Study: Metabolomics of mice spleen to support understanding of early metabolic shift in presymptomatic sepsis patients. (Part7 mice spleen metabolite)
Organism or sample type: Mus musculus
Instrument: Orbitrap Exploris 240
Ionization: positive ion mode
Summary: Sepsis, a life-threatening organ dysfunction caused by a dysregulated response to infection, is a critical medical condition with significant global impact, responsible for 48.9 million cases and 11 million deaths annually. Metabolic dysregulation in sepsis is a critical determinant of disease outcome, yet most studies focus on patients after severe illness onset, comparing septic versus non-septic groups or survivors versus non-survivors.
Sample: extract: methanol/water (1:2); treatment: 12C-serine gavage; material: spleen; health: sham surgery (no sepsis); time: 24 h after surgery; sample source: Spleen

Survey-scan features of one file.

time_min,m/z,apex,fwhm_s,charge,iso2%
6.65,879.674,5.9e5,4,-,-
6.65,911.722,5.7e5,3,-,-
6.65,521.782,5.3e5,3,-,-
6.65,794.026,5.3e5,3,-,-
6.65,683.374,5.0e5,3,-,-
6.65,887.673,4.9e5,3,-,-
6.65,729.376,4.8e5,3,-,-
6.65,899.684,4.8e5,3,-,-
6.65,925.697,4.3e5,3,3,-
6.65,350.206,4.0e5,3,-,-
6.65,362.210,3.9e5,3,-,-
6.65,732.091,3.4e5,3,-,-
6.66,225.121,2.1e6,3,-,-
6.66,631.844,1.9e6,3,-,-
6.66,906.971,1.7e6,3,2,-
6.66,382.245,1.5e6,3,-,-
6.66,841.790,1.5e6,3,3,-
6.66,631.594,1.5e6,3,2,-
6.66,430.302,1.3e6,3,-,-
6.66,486.292,1.3e6,3,-,-
6.66,612.312,1.3e6,3,3,-
6.66,277.118,1.2e6,3,-,-
6.66,698.849,9.8e5,3,2,-
6.66,575.778,9.7e5,3,-,-
6.66,726.386,8.8e5,3,2,-
6.66,171.113,8.4e5,3,-,-
6.66,963.510,8.0e5,2,-,-
6.66,879.173,7.9e5,3,3,-
6.66,722.884,7.6e5,4,-,-
6.66,679.869,7.6e5,3,-,-
6.66,899.351,6.7e5,3,-,-
6.66,680.120,6.1e5,3,-,-
6.66,899.519,6.0e5,3,-,-
6.66,771.302,6.0e5,5,-,-
6.66,963.842,5.8e5,3,-,-
6.66,632.346,5.6e5,3,-,-
6.66,623.292,5.5e5,3,-,-
6.66,723.134,5.0e5,3,-,-
6.66,887.840,4.8e5,3,-,-
6.66,761.295,4.8e5,3,-,-
6.66,771.016,4.7e5,3,-,-
6.66,754.295,4.6e5,3,-,-
6.66,508.274,4.4e5,3,-,-
6.66,771.160,4.2e5,3,-,-
6.66,73.703,3.7e5,4,-,-
6.66,682.304,3.4e5,5,-,-
6.67,308.160,3.1e6,3,-,-
6.67,956.816,2.8e6,3,3,-
6.67,918.472,2.6e6,3,3,-
6.67,651.546,2.2e6,3,-,-
6.67,689.859,2.1e6,3,-,-
6.67,290.150,1.8e6,3,-,-
6.67,651.145,1.4e6,3,-,-
6.67,720.146,1.3e6,3,-,-
6.67,566.275,1.3e6,3,2,-
6.67,720.395,1.2e6,3,-,-
6.67,719.899,7.3e5,3,1,-
6.67,886.450,6.0e5,3,-,-
6.67,466.271,5.8e5,2,-,-
6.67,827.408,5.7e5,3,-,-
6.67,723.607,5.2e5,3,-,-
6.67,827.659,4.7e5,3,-,-
6.67,560.846,4.2e5,3,-,-
6.67,578.988,3.0e5,3,3,-
6.69,435.260,3.0e6,2,-,-
6.69,710.906,2.0e6,3,2,-
6.69,651.345,1.8e6,3,-,-
6.69,185.128,1.4e6,3,-,-
6.69,651.746,1.2e6,3,-,-
6.69,267.168,1.2e6,3,-,-
6.69,590.968,1.1e6,3,3,-
6.69,651.946,8.8e5,3,-,-
6.69,819.425,7.0e5,3,-,-
6.69,819.674,5.3e5,3,-,-
6.70,609.656,3.1e6,3,3,-
6.70,267.134,2.3e6,3,-,-
6.70,241.094,1.9e6,3,-,-
6.70,160.075,1.8e6,3,-,-
6.70,788.748,1.4e6,3,3,-
6.70,592.064,1.4e6,3,-,-
6.70,157.133,1.3e6,5,-,-
6.70,474.273,1.2e6,3,3,-
6.70,591.813,8.8e5,3,2,-
6.70,366.202,7.2e5,3,-,-
6.70,289.116,5.2e5,3,-,-
6.70,592.565,3.8e5,3,-,-
6.70,360.194,3.1e5,4,-,-
6.71,480.250,2.0e6,3,2,-
6.71,332.218,1.5e6,3,-,-
6.71,336.137,1.1e6,3,-,-
6.71,749.409,8.6e5,3,-,-
6.71,412.209,7.5e5,3,-,-
6.71,749.159,7.1e5,3,2,-
6.71,651.866,5.4e5,3,-,-
6.71,654.839,5.2e5,5,2,-
6.71,319.108,5.1e5,3,-,-
6.71,285.121,4.4e5,5,-,-
6.71,884.804,4.0e5,3,3,-
6.71,554.811,3.9e5,3,-,-
6.71,769.097,3.6e5,2,-,-
6.71,267.180,3.3e5,5,-,-
6.71,496.292,3.3e5,3,-,-
6.72,257.149,3.2e6,3,-,-
6.72,628.664,3.2e6,3,3,-
6.72,520.333,3.0e6,3,1,-
6.72,275.160,2.7e6,3,-,-
6.72,237.123,1.8e6,3,-,-
6.72,799.674,1.4e6,3,2,-
6.72,419.209,1.2e6,3,2,-
6.72,664.105,1.2e6,3,2,-
6.72,527.314,8.7e5,3,2,-
6.72,799.424,6.0e5,6,2,-
6.72,229.155,3.6e5,3,-,-
6.72,73.065,3.2e5,5,-,-
6.72,601.353,3.0e5,5,-,-
6.73,817.434,2.1e6,3,2,-
6.73,582.786,1.9e6,3,2,-
6.73,407.265,1.8e6,3,1,-
6.73,817.183,1.4e6,3,2,-
6.73,400.184,1.4e6,3,-,-
6.73,654.149,9.0e5,3,-,-
6.73,654.550,8.5e5,3,-,-
6.73,259.105,8.4e5,3,-,-
6.73,275.113,6.7e5,5,-,-
6.73,653.947,6.4e5,3,-,-
6.73,309.181,5.9e5,3,-,-
6.73,186.149,4.9e5,3,-,-
6.73,551.320,4.2e5,3,-,-
6.73,713.422,4.2e5,3,1,-
6.73,654.751,3.4e5,3,-,-
6.73,779.204,3.0e5,3,-,-
6.74,649.380,1.9e6,3,2,-
6.74,318.181,1.9e6,3,-,-
6.74,283.126,1.1e6,3,-,-
6.74,357.214,6.3e5,4,2,-
6.74,784.413,4.8e5,3,3,-
6.74,473.279,4.3e5,3,-,-
6.74,612.697,3.8e5,3,3,-
6.75,251.139,2.7e6,3,1,-
6.75,243.170,2.3e6,3,-,-
6.75,490.246,2.1e6,3,2,-
6.75,273.121,7.5e5,3,-,-
6.75,340.259,5.9e5,3,-,-
6.75,132.102,4.9e5,4,-,-
6.75,206.154,4.7e5,3,-,-
6.75,781.421,4.1e5,3,-,-
6.75,164.074,3.7e5,3,-,-
6.75,302.149,3.3e5,3,-,-
6.75,474.941,3.1e5,5,-,-
6.75,123.117,3.0e5,4,-,-
6.75,788.085,3.0e5,3,-,-
6.76,490.290,1.2e6,4,2,-
6.76,301.152,8.5e5,5,-,-
6.76,633.337,6.7e5,3,3,-
6.76,797.208,4.7e5,3,-,-
6.76,796.805,4.5e5,3,-,-
6.76,662.294,3.8e5,3,-,-
6.76,435.273,3.0e5,3,-,-
6.77,485.308,3.1e6,3,2,-
6.77,605.406,2.4e6,3,2,-
6.77,564.359,2.1e6,3,1,-
6.77,401.276,1.8e6,5,1,-
6.77,528.790,1.7e6,3,2,-
6.77,180.102,9.9e5,3,-,-
6.77,291.134,8.8e5,3,-,-
6.77,309.145,8.3e5,3,-,-
6.77,331.650,7.8e5,3,-,-
6.77,319.106,6.2e5,3,-,-
6.77,403.940,6.0e5,3,-,-
6.77,423.258,5.3e5,5,-,-
6.77,489.790,5.2e5,3,-,-
6.77,722.719,4.7e5,3,-,-
6.77,315.105,4.5e5,5,-,-
6.77,362.208,4.4e5,6,-,-
6.77,233.102,3.5e5,5,-,-
6.77,310.149,3.5e5,5,-,-
6.78,444.277,1.4e6,3,2,-
6.78,333.156,1.2e6,3,-,-
6.78,355.138,1.0e6,3,-,-
6.78,813.201,8.0e5,3,-,-
6.78,812.950,7.9e5,3,2,-
6.78,413.276,7.0e5,3,-,-
6.78,650.562,6.2e5,3,-,-
6.78,650.762,5.6e5,3,-,-
6.78,546.646,5.1e5,3,3,-
6.78,812.699,4.5e5,3,1,-
6.78,414.740,4.4e5,3,-,-
6.78,650.963,3.4e5,3,-,-
6.80,527.753,1.0e6,3,2,-
6.80,347.172,8.8e5,3,-,-
6.80,193.143,5.2e5,5,-,-
6.80,595.849,4.0e5,3,-,-
6.80,394.234,3.9e5,3,-,-
6.80,593.377,3.7e5,3,-,-
6.81,352.221,1.6e6,3,-,-
6.81,299.138,7.9e5,3,-,-
6.81,387.297,7.2e5,3,-,-
6.81,213.160,5.3e5,5,-,-
6.81,484.299,3.1e5,3,-,-
6.81,199.144,3.0e5,3,-,-
6.82,415.303,1.5e6,3,-,-
6.82,295.129,1.5e6,3,-,-
6.82,679.875,1.4e6,3,2,-
6.82,795.918,1.0e6,3,2,-
6.82,660.602,8.3e5,3,2,-
6.82,660.351,7.0e5,3,2,-
6.82,772.398,6.8e5,4,-,-
6.82,772.198,6.6e5,3,-,-
6.82,712.717,6.2e5,3,3,-
6.82,772.599,5.0e5,3,-,-
6.82,817.328,4.2e5,4,-,-
6.82,880.131,4.1e5,3,3,-
6.82,953.213,3.7e5,3,-,-
6.82,340.163,3.6e5,3,-,-
6.82,643.833,3.5e5,3,-,-
6.82,772.799,3.2e5,4,-,-
6.82,817.470,3.1e5,6,-,-
6.82,817.614,3.0e5,3,-,-
6.82,683.910,3.0e5,3,2,-
6.83,608.384,1.3e6,3,-,-
6.83,595.641,9.4e5,3,3,-
6.83,573.284,8.4e5,3,-,-
6.83,271.108,5.3e5,3,-,-
6.83,372.190,3.6e5,3,-,-
6.83,817.041,3.6e5,2,-,-
6.83,892.080,3.0e5,4,-,-
6.83,433.245,3.0e5,4,-,-
6.84,905.510,2.2e6,3,2,-
6.84,210.110,2.0e6,3,-,-
6.84,316.223,1.4e6,3,-,-
6.84,761.644,1.0e6,3,-,-
6.84,67.113,9.1e5,2,-,-
6.84,67.150,8.7e5,2,-,-
6.84,604.920,8.5e5,3,-,-
6.84,639.328,7.9e5,3,2,-
6.84,188.128,7.8e5,3,-,-
6.84,761.393,7.8e5,3,2,-
6.84,487.196,6.7e5,3,-,-
6.84,120.081,6.6e5,2,-,-
6.84,350.207,6.2e5,3,-,-
6.84,317.126,6.2e5,3,-,-
6.84,611.336,6.1e5,3,3,-
6.84,769.623,5.9e5,3,2,-
6.84,84.045,5.3e5,5,-,-
6.84,503.969,5.2e5,3,3,-
6.84,769.372,5.0e5,4,-,-
6.84,453.509,4.7e5,3,-,-
6.84,379.095,4.6e5,3,-,-
6.84,622.317,4.3e5,3,-,-
6.84,332.218,4.1e5,3,-,-
6.84,202.144,3.6e5,2,-,-
6.84,605.721,3.5e5,2,-,-
6.84,153.091,3.4e5,9,-,-
6.84,891.938,3.2e5,3,-,-
6.84,666.846,3.1e5,3,-,-
6.84,780.571,3.1e5,3,-,-
6.84,831.455,3.0e5,4,-,-
6.85,709.623,2.0e6,3,2,-
6.85,605.120,1.4e6,3,-,-
6.85,709.372,1.4e6,3,2,-
6.85,290.150,1.3e6,3,-,-
6.85,605.320,1.0e6,3,-,-
6.85,605.521,7.0e5,3,-,-
6.85,302.208,6.5e5,3,-,-
6.85,799.810,5.2e5,3,-,-
6.85,476.253,4.5e5,3,-,-
6.85,707.423,4.3e5,4,-,-
6.85,945.829,4.3e5,3,-,-
6.85,232.154,3.3e5,3,-,-
6.86,487.259,1.5e6,3,2,-
6.86,675.327,1.4e6,3,2,-
6.86,500.356,8.1e5,3,-,-
6.86,623.318,7.5e5,3,3,-
6.86,692.862,6.7e5,2,-,-
6.86,744.227,5.8e5,4,-,-
6.86,359.229,5.0e5,6,-,-
6.86,699.982,4.4e5,3,-,-
6.86,173.117,4.4e5,4,-,-
6.86,567.900,4.3e5,3,-,-
6.86,618.233,3.3e5,3,-,-
6.87,172.133,2.1e6,4,-,-
6.87,342.239,1.7e6,3,1,-
6.87,226.141,1.1e6,4,-,-
6.87,155.107,1.1e6,4,-,-
6.87,652.412,9.0e5,3,-,-
6.87,600.348,8.0e5,3,3,-
6.87,699.582,6.2e5,3,-,-
6.87,744.027,5.6e5,3,-,-
6.87,699.783,5.4e5,3,-,-
6.87,874.226,5.3e5,3,2,-
6.87,874.470,4.7e5,7,-,-
6.87,109.101,4.4e5,5,-,-
6.87,892.967,4.2e5,3,-,-
6.87,683.728,3.1e5,3,3,-
6.87,699.381,3.1e5,3,-,-
6.88,773.657,2.7e6,3,2,-
6.88,316.166,2.7e6,3,-,-
6.88,619.325,1.3e6,3,-,-
6.88,656.046,1.1e6,3,-,-
6.88,619.528,1.1e6,3,-,-
6.88,655.878,9.6e5,3,3,-
6.88,343.165,9.5e5,3,-,-
6.88,564.642,9.0e5,3,3,-
6.88,619.127,7.7e5,3,-,-
6.88,846.460,7.6e5,3,2,-
6.88,787.054,6.7e5,3,-,-
6.88,786.851,5.9e5,3,-,-
6.88,821.462,4.9e5,3,-,-
6.88,787.255,4.7e5,3,-,-
6.88,656.380,4.6e5,3,-,-
6.88,520.764,4.1e5,3,-,-
6.88,655.712,3.8e5,3,-,-
6.90,267.132,1.9e6,3,-,-
6.90,200.128,1.5e6,3,-,-
6.90,352.166,1.0e6,3,-,-
6.90,686.883,7.3e5,3,-,-
6.90,364.224,6.5e5,4,-,-
6.90,619.729,6.0e5,3,-,-
6.90,676.335,5.7e5,5,-,-
6.90,245.150,4.6e5,3,-,-
6.90,695.370,4.6e5,3,-,-
6.90,696.037,3.0e5,3,-,-
6.91,547.266,1.4e6,3,1,-
6.91,331.163,1.4e6,3,-,-
6.91,564.282,1.3e6,3,-,-
6.91,472.787,9.5e5,3,-,-
6.91,274.137,7.0e5,3,-,-
6.91,727.633,6.3e5,3,-,-
6.91,727.383,5.9e5,3,-,-
6.92,608.681,2.9e6,3,3,-
6.92,548.326,6.7e5,4,3,-
6.92,718.608,6.6e5,3,-,-
6.92,696.438,5.6e5,3,-,-
6.92,357.236,4.1e5,3,-,-
6.93,511.347,2.7e6,3,-,-
6.93,865.234,2.2e6,3,1,-
6.93,848.028,1.5e6,3,-,-
6.93,283.142,1.5e6,3,-,-
6.93,72.081,1.3e6,3,-,-
6.93,707.024,9.2e5,3,-,-
6.93,721.197,8.3e5,3,-,-
6.93,686.722,8.1e5,3,3,-
6.93,706.857,7.9e5,2,3,-
6.93,847.828,7.4e5,3,1,-
6.93,658.215,4.1e5,3,-,-
6.93,373.245,3.4e5,4,-,-
6.94,866.036,3.1e6,3,-,-
6.94,843.030,2.4e6,3,-,-
6.94,731.724,2.3e6,3,3,-
6.94,721.531,2.0e6,3,3,-
6.94,721.363,2.0e6,3,3,-
6.94,848.429,1.8e6,3,-,-
6.94,848.228,1.7e6,3,-,-
6.94,825.223,1.6e6,3,-,-
6.94,825.423,1.3e6,3,-,-
6.94,825.023,1.2e6,4,-,-
6.94,702.359,1.2e6,3,-,-
6.94,843.232,1.2e6,3,-,-
6.94,702.191,1.1e6,3,3,-
6.94,276.181,1.1e6,3,-,-
6.94,679.346,1.0e6,3,1,-
6.94,639.364,9.0e5,2,3,-
6.94,350.207,7.7e5,5,-,-
6.94,701.327,7.5e5,3,-,-
6.94,825.623,6.9e5,3,-,-
6.94,588.434,5.8e5,4,-,-
6.94,824.820,4.7e5,3,-,-
6.94,702.025,4.7e5,3,-,-
6.94,688.021,4.5e5,3,-,-
6.94,408.251,4.2e5,3,-,-
6.94,549.295,4.2e5,3,-,-
6.94,707.362,4.1e5,4,-,-
6.94,498.804,3.6e5,4,-,-
6.95,607.723,2.2e6,3,-,-
6.95,613.742,1.8e6,3,-,-
6.95,767.176,1.8e6,3,-,-
6.95,766.925,1.7e6,3,2,-
6.95,365.147,1.7e6,3,-,-
6.95,613.942,1.6e6,3,-,-
6.95,500.910,1.5e6,3,3,-
6.95,765.148,1.4e6,3,2,-
6.95,842.231,1.3e6,3,-,-
6.95,766.674,1.0e6,3,1,-
6.95,628.326,8.5e5,3,-,-
6.95,608.525,8.0e5,3,-,-
6.95,702.693,7.3e5,3,-,-
6.95,613.541,6.1e5,3,-,-
6.95,227.175,4.4e5,3,-,-
6.95,830.399,3.7e5,3,-,-
6.96,608.324,1.8e6,3,-,-
6.96,773.132,8.9e5,3,-,-
6.96,764.897,8.7e5,3,2,-
6.96,805.369,6.8e5,3,2,-
6.96,772.880,6.6e5,3,2,-
6.96,84.379,5.5e5,3,-,-
6.96,933.346,4.8e5,3,-,-
6.96,627.925,4.7e5,3,-,-
6.96,790.399,4.5e5,3,-,-
6.96,84.462,4.2e5,3,-,-
6.96,478.266,4.0e5,3,-,-
